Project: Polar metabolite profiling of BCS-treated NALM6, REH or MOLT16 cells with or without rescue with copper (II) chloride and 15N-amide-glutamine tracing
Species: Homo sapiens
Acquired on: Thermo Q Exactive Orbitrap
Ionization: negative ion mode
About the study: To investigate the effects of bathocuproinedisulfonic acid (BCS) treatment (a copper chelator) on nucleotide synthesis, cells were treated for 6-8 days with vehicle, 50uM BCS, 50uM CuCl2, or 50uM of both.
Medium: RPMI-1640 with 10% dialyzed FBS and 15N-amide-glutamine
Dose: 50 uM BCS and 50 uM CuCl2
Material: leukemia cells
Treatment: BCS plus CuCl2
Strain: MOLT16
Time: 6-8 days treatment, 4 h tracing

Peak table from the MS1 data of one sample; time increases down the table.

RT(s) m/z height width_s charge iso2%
550 346.048 3.2e5 6 - -
550 291.084 2.4e5 6 - -
550 232.986 2.2e5 4 - -
550 242.177 1.9e5 6 - -
551 245.972 4.0e5 6 - -
551 255.234 3.4e5 6 - -
551 122.993 2.2e6 6 - -
551 110.993 2.1e6 6 - -
551 71.014 1.3e6 6 - -
551 435.079 6.9e5 6 - -
551 140.983 6.2e5 4 - -
551 334.078 5.3e5 6 - -
551 426.955 4.4e5 11 1 -
551 392.053 3.2e5 3 - -
551 300.040 3.1e5 6 - -
551 390.050 2.8e5 6 - -
551 366.068 2.4e5 6 - -
551 106.997 2.4e5 10 - -
551 549.060 2.2e5 3 - -
551 264.073 2.2e5 6 - -
551 375.015 2.1e5 3 - -
551 390.038 2.0e5 3 - -
551 293.177 1.9e5 3 - -
553 379.053 2.9e5 11 - -
553 124.000 1.3e6 4 - -
553 85.030 1.2e6 4 - -
553 255.063 2.6e5 4 - -
553 230.067 2.3e5 4 - -
553 366.971 2.1e5 9 - -
554 83.014 2.4e6 6 - -
554 75.009 1.6e6 6 - -
554 157.016 1.0e6 6 - -
556 175.011 1.4e6 6 - -
556 117.021 7.3e5 4 - -
556 265.020 4.4e5 4 - -
556 341.073 1.8e5 4 1 -
557 406.009 2.2e6 4 1 -
557 607.940 9.8e5 4 1 11
557 393.015 9.3e5 4 1 8
557 389.014 7.9e5 4 1 7
557 365.037 6.9e5 3 1 -
557 435.079 5.8e5 6 1 -
557 535.076 4.6e5 6 1 -
557 549.061 4.2e5 12 - -
557 409.100 3.8e5 7 1 -
557 231.063 3.5e5 4 1 -
557 571.054 2.5e5 6 - -
557 376.006 2.4e5 6 - -
557 393.080 2.3e5 4 - -
557 363.038 2.2e5 4 1 -
557 382.064 2.0e5 6 1 -
557 391.069 2.0e5 6 - -
557 449.075 2.0e5 6 - -
557 543.062 1.6e5 6 - -
557 226.997 4.5e5 4 - -
557 350.050 3.4e5 4 - -
557 258.026 3.1e5 6 - -
557 233.031 2.5e5 4 - -
557 226.037 1.7e5 4 - -
560 229.977 1.4e6 8 - -
560 245.970 9.5e5 3 - -
560 245.030 8.5e5 3 - -
560 323.061 6.0e5 3 - -
560 353.991 5.6e5 3 - -
560 351.080 4.4e5 7 - -
560 347.042 4.3e5 3 - -
560 382.965 3.7e5 6 - -
560 320.061 3.3e5 3 - -
560 337.041 3.3e5 6 - -
560 327.046 3.1e5 3 - -
560 419.007 2.8e5 3 - -
560 436.022 2.8e5 3 - -
560 438.019 2.7e5 3 - -
560 345.057 2.7e5 3 - -
560 274.056 2.7e5 3 - -
560 550.058 2.6e5 3 - -
560 392.052 2.6e5 6 - -
560 303.034 2.5e5 3 - -
560 394.050 1.9e5 3 - -
562 86.001 2.0e6 6 - -
562 165.042 1.9e6 7 - -
562 375.004 1.5e6 4 - -
562 157.016 9.9e5 12 - -
562 374.054 8.2e5 6 - -
562 276.988 7.8e5 5 - -
562 364.992 7.7e5 6 - -
562 392.066 7.1e5 9 - -
562 426.938 5.6e5 9 - -
562 255.233 5.0e5 5 - -
562 403.969 4.4e5 5 - -
562 333.068 3.5e5 4 - -
562 408.061 3.2e5 3 - -
562 379.053 2.9e5 4 - -
562 357.028 2.7e5 8 - -
562 572.994 2.7e5 4 - -
563 229.987 2.3e6 3 - -
563 339.058 1.1e6 4 - -
563 131.048 8.2e5 4 - -
563 349.043 7.7e5 6 - -
563 391.035 5.5e5 5 - -
